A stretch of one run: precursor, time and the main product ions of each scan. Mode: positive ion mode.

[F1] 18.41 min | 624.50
      mass       Int.
  133.0851        173
  221.0835        136
  227.1996        228
  355.0695        364
  356.0719        115
  357.0658        111
  489.3197        118
  533.3441        565
  534.3466        170
  539.4168        163
  540.4216        116
  556.4398        999
  557.4420        332
  583.4163        164
  600.4611        296
  601.4749        140
  603.4082        260
  604.4009        138
  605.2994        111
  605.3402        120
  607.2331        420
  607.3447        145
  608.2331        145
  609.2275        123
  609.2987        145
  610.1827        512
  610.3309        185
  611.1776        463
  612.1815        284
  613.3217        124
  615.4346        166
  616.1775        225
  619.3748        220
  620.4373        996
  621.4088        807
  622.4418        938

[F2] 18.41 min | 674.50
      mass       Int.
  133.0844         67
  177.1095         43
  184.0715         77
  277.2127         60
  429.0873         56
  430.0939         40
  533.3504         43
  535.3192         29
  577.3655        152
  578.3691         60
  579.3715         40
  583.4374         38
  600.4660        201
  601.4615         90
  602.4720         40
  616.1715         44
  621.3910         46
  647.4391        186
  648.4360         92
  651.2534        195
  651.4240         37
  652.2657         52
  652.4181         29
  653.2609         71
  653.4173         32
  655.3247         60
  660.3875         89
  661.3994         65
  662.4256         30
  664.4595        999
  665.4641        504
  666.4663        166
  667.3902         41
  669.4175         41
  670.2751         32
  671.4213         32

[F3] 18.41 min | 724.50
      mass       Int.
  133.0890         35
  184.0742        180
  277.2187         48
  536.3259         26
  545.4025         25
  621.4077         99
  644.5007        118
  645.5114         48
  665.4250         33
  691.4680        141
  692.4661         50
  701.3856         86
  703.3696         27
  703.5771        123
  704.3555         31
  704.3995         27
  704.5758         95
  706.4301         45
  708.4943        999
  709.4165         83
  709.5000        382
  710.4249         59
  710.5045         95
  711.3550         35
  711.3992         36
  711.5042         47
  712.4394         37
  713.4389         40
  715.1820         57
  715.3998         30
  715.4706         29
  717.4574         31
  717.5566         37
  719.5327         31
  721.5206         46

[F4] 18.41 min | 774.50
      mass       Int.
   89.0604         30
  133.0860         43
  184.0735        577
  185.0755         46
  277.2201         40
  495.4023         28
  688.5364         31
  735.4993        101
  737.4592         55
  751.4503         33
  752.5145        605
  753.4337         85
  753.5079        305
  754.5059         65
  756.4860         30
  756.5505         62
  757.4820         31
  757.5505         49
  758.2211         46
  758.5667        999
  759.2166         36
  759.3987         66
  759.5691        501
  760.1832         28
  760.3865         34
  760.5768        156
  761.3870         39
  761.5823         53
  762.4572         40
  766.4109         31
  767.3627         41
  767.5735         52
  769.4549         28
  770.3802         30
  770.5280         29
  771.4132         35

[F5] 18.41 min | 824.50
      mass       Int.
  184.0742        296
  568.5356        109
  577.5370         86
  732.5521        115
  733.5577        115
  761.4460         81
  795.5034         82
  800.4619        110
  801.4280         83
  802.4952        125
  803.4070         83
  803.5576         92
  804.5630        310
  805.5790        125
  806.5743        999
  807.4951         80
  807.5712        702
  808.5822        516
  809.3947         92
  809.4851        130
  809.5649        256
  811.5186        317
  812.5243        247
  813.5182        237
  814.5540        102
  815.4710         83
  816.3814        107
  816.5637         93
  817.4716        781
  817.6154         89
  818.4720        625
  819.4795        206
  820.5295        711
  821.4378         84
  821.5270        263
  822.5233        159

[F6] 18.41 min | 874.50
      mass       Int.
  375.2159        156
  528.5417        280
  564.4925        168
  575.4795        169
  577.5370        218
  579.5335        183
  586.5024        269
  602.4841        198
  607.2271        174
  655.4929        207
  660.4375        261
  673.4485        158
  736.3585        455
  777.5840        226
  796.5384        228
  851.2179        235
  851.6176        265
  852.5327        296
  852.6111        177
  852.7454        383
  853.4622        590
  854.5579        177
  855.5950        178
  856.4972        207
  857.4526        266
  861.4911        999
  862.5007        584
  862.6028        179
  863.5204        759
  864.6030        356
  865.5211        180
  871.4177        299
  871.4984        209
  874.5115        179

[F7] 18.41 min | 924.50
      mass       Int.
  470.5733        426
  603.5591        384
  627.5264        493
  678.4200        408
  690.3636        438
  692.3596        774
  694.3710        803
  810.2833        449
  900.5968        527
  901.5394        820
  903.8399        799
  905.4428        473
  905.5496        770
  906.1547        999
  906.2397        414
  906.2798        411
  906.5187        411
  906.5660        592
  907.2573        981
  908.2750        652
  908.6348        471
  909.2543        474
  910.6102        621
  910.7773        445
  911.3624        621
  911.5143        357
  915.4760        597
  916.4802        532
  918.5409        805
  918.6292        414
  920.4900        475
  920.6318        448
  921.3218        474
  921.4880        770
  922.0019        807
  922.4988        534

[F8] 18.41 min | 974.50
      mass       Int.
  560.3096        608
  563.2067        547
  634.4302        488
  694.3795        713
  734.3524        555
  846.2315        596
  902.2564        769
  918.1752        704
  935.5952        592
  951.5399        834
  952.6003        872
  953.5551        554
  953.7121        598
  955.3701        598
  955.4593        999
  956.1765        755
  956.4507        554
  957.1492        516
  957.5428        716
  958.8740        600
  960.1401        596
  962.1465        597
  962.5684        800
  963.6158        795
  963.8131        716
  966.4850        637
  966.7682        876
  967.4066        960
  967.9758        558
  968.1760        637
  969.3169        638
  969.5782        638
  970.1843        804

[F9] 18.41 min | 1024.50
      mass       Int.
  560.3181        334
  607.2200        367
  673.1423        300
  798.5056        374
  944.1782        356
  976.1075        234
 1000.6845        523
 1000.7128        290
 1002.5651        999
 1004.6152        786
 1005.2957        262
 1005.3718        419
 1006.2451        262
 1008.1603        635
 1008.5507        556
 1008.7015        368
 1009.4173        420
 1009.7303        238
 1010.5935        368
 1011.0262        526
 1011.4834        370
 1014.3542        474
 1016.0121        316
 1017.9847        422
 1018.5300        847
 1019.0078        399
 1019.3414        370
 1020.3922        264
 1021.5068        211
 1022.5903        264

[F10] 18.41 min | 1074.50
      mass       Int.
  549.3127        187
  560.3207        220
  976.0973        332
 1019.6030        382
 1047.3185        344
 1051.6152        301
 1052.1365        215
 1052.8512        215
 1053.7220        216
 1054.5051        259
 1054.6724        369
 1055.6460        390
 1056.2693        196
 1056.9150        173
 1057.3813        302
 1057.7253        346
 1058.0081        173
 1058.4124        302
 1058.6880        327
 1059.3162        196
 1059.3926        196
 1060.6243        173
 1060.8855        327
 1061.0419        173
 1061.6216        216
 1062.4651        240
 1064.6135        999
 1064.8818        173
 1065.6052        327
 1066.6785        611
 1067.0858        656
 1068.5382        414
 1069.3900        438
 1069.5507        304
 1070.8719        174
 1072.6750        305

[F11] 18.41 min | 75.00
      mass       Int.
   53.0023         75
   53.0371         65
   55.0579         21
   58.0367         65
   58.0651         29
   59.0493        999
   60.0490         67
   60.0802         54
   61.0340        137
   69.0450        170
   72.0444         42
   72.0801         45

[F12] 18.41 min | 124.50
      mass       Int.
   55.0541         51
   58.0292         57
   58.0639        620
   59.0477        369
   59.0713        153
   62.9288         42
   65.0375        141
   67.0529         75
   68.9944         44
   70.0636         32
   72.0797         78
   73.0633        152
   77.0366         76
   78.0332         52
   81.0505         32
   81.0657         32
   86.0635         44
   89.0573         61
   91.0534         76
   93.0604         86
   95.0307         46
  103.0509         33
  108.0753         83
  109.0096         46
  109.0802         55
  111.0799         38
  114.0878        133
  115.0550         44
  117.0638         81
  118.0849        999
  119.0892         54
  120.0763         84
  121.0288        104
  121.0780         36
  122.0595         95
  122.0951         43

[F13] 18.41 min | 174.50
      mass       Int.
   59.0499         94
   79.0552        124
   91.0528        111
   93.0704         82
  102.0930        124
  103.0516        104
  105.0713        153
  107.0487        163
  112.8956        108
  115.0553        106
  121.0295         86
  125.0659         83
  130.0690        101
  133.0658        212
  135.0446        265
  135.0962        107
  136.1111        108
  142.0713         97
  144.0768         98
  147.0972        104
  149.0237        606
  150.0290        125
  151.1123        117
  156.0816        133
  157.0911        103
  158.1550        999
  159.1591        146
  161.0961         86
  162.1174        191
  163.0425        217
  163.1211        100
  164.0798         92
  165.0597        144
  170.0976        248
  171.1489        107
  172.1022         89

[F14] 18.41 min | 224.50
      mass       Int.
   57.0709        156
   69.0720        132
   77.0390        179
   81.0711        138
   91.0550        182
   93.0697        145
   95.0857        178
  119.0862        146
  121.0295        143
  121.0671        151
  121.1005        126
  129.0686        189
  131.0859        153
  135.1169        170
  141.0048        155
  145.1021        133
  149.0254        914
  158.0276        184
  159.0693        362
  162.0809        141
  165.0572        214
  173.0824        159
  177.0537        243
  179.1012        147
  203.0696        153
  205.0816        183
  205.1582        999
  206.1637        174
  208.1746        169
  209.1572        137
  214.0951        170
  217.1062        250
  219.0720        154
  219.1796        319
  220.1807        348
  222.1140        165

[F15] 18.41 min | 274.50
      mass       Int.
   57.0703         50
   95.0862         26
  112.8965         22
  121.0290         39
  121.1027         23
  133.0950         36
  147.1172         21
  149.0242        999
  150.0276        115
  201.0471         27
  205.0888         69
  221.1181         25
  247.2320         35
  253.2166         24
  256.3012        117
  257.1164         22
  259.2102         23
  270.3169         60

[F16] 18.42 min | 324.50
      mass       Int.
   89.0598        102
   91.0525        131
  111.1157        105
  112.8945         79
  114.8899        139
  121.1014         91
  133.0873        191
  135.1148         84
  147.0795        650
  151.0947        272
  163.0764        150
  195.1165        106
  199.1672         97
  245.2262         92
  277.2151        118
  279.0942         87
  281.2454        104
  283.1747         84
  291.2507        999
  292.2584        167
  295.2242        112
  301.1437        117
  303.2281        121
  304.2973        554
  305.3014        178
  307.2287         82
  309.1997        125
  309.2363        134
  312.3339        140
  313.2360        232
  317.1155        181
  317.2078        237
  318.1163         95
  320.2913         83
  321.2362        183
  322.2265        130

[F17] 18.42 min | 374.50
      mass       Int.
   71.0847         77
   89.0591        261
  133.0865        286
  147.0821         85
  149.0228        381
  163.0758        317
  177.1115         84
  195.1233        189
  199.0724         79
  229.2139         82
  239.1507        122
  293.2481         88
  303.2341        109
  305.2457        114
  321.2533        123
  333.2724         76
  335.2805        999
  336.2845        223
  337.2997         86
  345.2724         83
  351.2551         76
  352.3077        118
  354.2422         74
  354.3325         78
  355.0707        105
  355.2245        201
  356.3458        102
  357.2689        161
  363.2485        113
  363.3146         96
  365.1461        103
  365.2097        110
  365.2709        172
  366.2961         86
  367.2313         75
  371.1011         95

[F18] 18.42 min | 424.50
      mass       Int.
  133.0854        204
  177.1152        122
  277.2194        115
  279.2292        306
  283.1761        150
  295.1073        114
  305.2490        130
  357.2803        116
  359.2889        161
  365.2843        122
  373.2702        139
  375.2836        204
  377.3017        155
  385.3083        110
  389.2789        113
  391.2807        113
  393.2911        179
  395.3089        130
  400.3368        304
  401.1868        181
  401.2939        268
  401.3518        117
  402.2744        128
  403.2259        123
  403.3142        112
  404.2787        173
  407.2801        363
  409.2839        208
  410.2897        215
  411.2962        208
  415.3243        133
  416.3187        109
  417.2578        999
  418.2614        134
  419.2531        178
  421.2368        161

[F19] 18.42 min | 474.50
      mass       Int.
  104.1081        129
  133.0883        148
  147.0695        128
  184.0757        226
  221.0855        123
  293.2434        147
  341.0198        351
  417.3132        163
  429.0928        192
  429.3362        119
  433.3352        190
  441.3416        126
  443.3201        173
  445.1189        314
  445.3383        151
  446.1224        200
  447.3509        131
  450.3617        252
  451.2941        224
  451.3667        441
  452.3639        179
  457.3027        200
  459.3145        312
  461.2899        999
  462.2962        223
  463.2909        139
  463.3396        213
  464.3165        276
  465.3506        304
  466.3439        125
  467.2802        267
  467.3586        389
  468.3868        297
  469.2966        163
  469.3970        118
  471.2614        143

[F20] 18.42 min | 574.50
      mass       Int.
  133.0858        110
  184.0725         92
  227.2006        141
  279.2312         71
  345.3147         77
  351.3253        141
  363.3251         81
  365.3378         83
  369.3441         77
  489.3141        350
  490.3191        118
  495.3895        272
  496.3924        125
  497.3574         87
  512.4125        999
  513.4149        349
  515.3712        118
  533.3831        125
  539.3801        263
  545.3455         95
  553.4056         77
  555.3524        263
  556.4293        287
  557.3631         96
  557.4479         94
  558.4144         71
  559.2957         76
  560.3100        234
  561.3157        144
  561.3756         77
  563.2076        114
  565.3484        187
  567.1400        109
  567.3328        122
  571.3370        432
  572.3554        639

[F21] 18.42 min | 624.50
      mass       Int.
  133.0844        118
  227.1982        127
  355.0676        272
  356.0683         90
  533.3451        325
  534.3458        113
  539.4167        146
  556.4423        610
  557.4332        286
  583.4290        100
  600.4621        207
  601.4633        181
  603.4011        321
  604.4207        117
  605.3392        145
  605.4153        100
  607.2302        284
  607.3491        130
  608.2319        109
  609.3548        108
  610.1805        430
  610.3237        150
  611.1752        280
  611.3220        114
  612.1787        156
  612.4106         80
  613.4290         84
  615.3471        104
  615.4320         90
  616.1760        138
  616.4265         83
  617.1666         83
  619.3322         87
  620.4333        999
  621.4261        579
  622.4384        836

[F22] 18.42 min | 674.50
      mass       Int.
  133.0856         62
  177.1129         39
  184.0738         53
  277.2167         64
  341.0215         35
  429.0982         42
  533.3498         46
  577.3724        236
  578.3798         43
  583.4486         49
  600.4670        289
  601.4677        107
  602.4880         38
  621.4044         73
  647.4349        187
  648.4490         74
  650.4501         32
  651.2526        181
  652.2686         70
  653.4185         65
  656.4823         39
  657.3135         47
  660.3979         75
  661.3992         61
  662.4224         46
  663.4111         74
  664.4648        999
  665.3806        125
  665.4651        370
  666.4696        213
  667.3940         31
  668.4032         31
  669.4092         59
  671.4515         44
  672.4158         44

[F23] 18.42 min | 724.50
      mass       Int.
  133.0861         56
  177.1137         54
  184.0757        202
  277.2223         39
  621.3959         98
  622.4028         56
  623.4137         36
  644.4879        246
  645.5042         56
  665.4194         58
  666.4283         30
  691.4654        153
  692.4761         68
  701.4067         39
  701.5683         32
  702.3177         33
  702.3854         28
  703.2308         36
  703.5737        188
  704.5746         64
  705.5909         54
  706.4727         32
  708.4907        999
  709.4938        522
  710.4202        109
  710.4954        145
  711.3616         37
  711.4893         43
  712.5257         33
  713.2710         29
  713.4460         53
  716.5095         35
  717.3227         35
  717.5454         56
  718.3915         35

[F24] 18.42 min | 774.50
      mass       Int.
  133.0885         26
  184.0735        468
  185.0780         35
  688.5359         47
  727.5046         25
  735.5012         39
  736.5131         29
  737.4589         51
  738.4545         28
  752.5195        488
  753.5142        301
  754.4300         27
  754.5258         90
  755.4518         34
  755.5380         27
  756.5547         50
  757.3557         23
  757.4768         39
  758.2245         44
  758.5714        999
  759.2177         49
  759.5705        482
  760.2064         36
  760.5859        141
  761.5828         52
  764.4530         35
  765.4708         35
  767.4871         28
  768.5799         41
  769.4424         27
  770.5320         61
  771.4140         34

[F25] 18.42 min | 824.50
      mass       Int.
  184.0732        484
  709.4484        101
  761.4420        190
  800.5800        205
  801.3374        172
  802.4714        140
  802.5647        141
  803.4127        119
  804.5607        249
  805.5192        114
  806.5619        965
  807.4370        119
  807.5631        488
  808.4728        120
  808.5696        695
  809.5704        288
  810.4056        169
  811.4674        114
  811.5062        256
  812.5145        278
  814.5371        152
  815.3879        103
  815.5632        185
  816.5309        191
  817.4566        999
  818.4860        438
  819.4667        268
  819.5480        104
  820.5281        865
  821.3919        110
  821.5259        203
  822.4941        115
  824.5107        220

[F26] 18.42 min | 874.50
      mass       Int.
  551.5068        238
  575.4957        204
  594.5516        219
  622.4713        252
  635.2628        255
  660.4043        204
  674.3849        234
  676.4586        205
  678.3678        263
  711.4518        240
  818.5289        257
  851.8401        248
  852.3348        264
  852.4815        230
  853.4772        460
  854.5461        264
  856.5258        363
  857.5505        397
  858.3898        230
  860.5676        298
  860.7747        249
  861.5062        999
  862.3807        299
  862.4909        582
  862.5765        350
  863.4775        300
  863.5742        515
  868.3819        331
  868.4596        265
  869.5225        498
  870.5806        431
  871.4163        399
  872.5276        233

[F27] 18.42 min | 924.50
      mass       Int.
  546.3264        242
  560.3026        294
  692.3732        470
  694.3728        290
  750.3494        338
  752.3372        605
  754.3374        301
  850.2861        439
  902.4806        247
  903.4318        250
  903.5309        455
  905.4534        250
  905.5127        643
  906.2664        999
  906.5421        685
  906.6139        249
  907.2689        330
  907.4390        289
  908.0883        436
  908.2481        562
  908.5880        289
  909.5049        372
  910.5536        248
  911.4506        520
  912.3208        290
  912.4360        248
  912.5400        269
  913.2790        372
  913.5534        376
  914.5193        376
  918.8539        251
  919.4633        249
  920.4905        291
  920.5847        291
  921.5688        250
  921.9385        249

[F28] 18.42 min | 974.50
      mass       Int.
  489.2365        352
  565.2529        463
  617.1794        266
  692.3745        352
  694.3962        327
  820.5198        355
  888.2234        319
  902.2177        322
  906.2738        480
  921.9692        269
  940.6083        434
  946.7252        327
  950.5690        302
  953.4765        301
  955.6724        802
  956.4106        330
  957.4011        358
  957.5223        329
  958.1627        744
  959.3508        329
  959.4984        469
  962.1215        275
  962.5034        665
  962.6065        387
  963.3644        581
  966.5523        385
  967.1305        416
  967.1920        275
  968.1321        416
  969.6179        500
  970.5128        496
  971.4176        584
  972.5778        276
  972.6456        999

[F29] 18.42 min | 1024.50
      mass       Int.
  112.8969        240
  548.3124        423
  577.2656        252
  758.4406        312
  950.2288        415
  972.1406        212
 1001.5380        573
 1001.9179        237
 1002.1951        284
 1002.5908        426
 1003.3801        332
 1003.6302        474
 1004.3453        430
 1005.4780        263
 1006.6200        286
 1008.9752        523
 1010.5566        999
 1011.4483        360
 1012.5220        262
 1012.8395        382
 1014.6487        334
 1015.4459        192
 1015.4972        360
 1017.5792        382
 1017.7169        334
 1018.4173        382
 1018.4940        239
 1019.0529        239
 1020.7687        335

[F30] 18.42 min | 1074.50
      mass       Int.
  112.8934        395
  114.8913        321
  518.2935        329
  560.3105        389
  608.2379        330
  616.4679        203
  617.1764        356
  635.2700        206
  636.3311        362
  731.2618        222
  992.0840        227
  997.0782        518
 1035.6559        498
 1051.0599        201
 1051.4678        465
 1055.1161        466
 1056.4697        200
 1057.2549        999
 1057.5304        333
 1059.5322        605
 1060.3704        467
 1060.6239        403
 1061.4468        267
 1062.0496        200
 1062.4730        400
 1062.6644        267
 1063.8656        267
 1064.9833        267
 1066.7445        268
 1067.4641        669
 1067.7318        268
 1068.6687        201
 1069.6061        335
 1069.6760        405
 1070.5393        268
 1072.5897        201

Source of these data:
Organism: Homo sapiens
MS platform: TripleTOF 5600+
Material: serum
Clinical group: NASH with hepatocellular carcinoma
Method: SWATH positive mode
Study: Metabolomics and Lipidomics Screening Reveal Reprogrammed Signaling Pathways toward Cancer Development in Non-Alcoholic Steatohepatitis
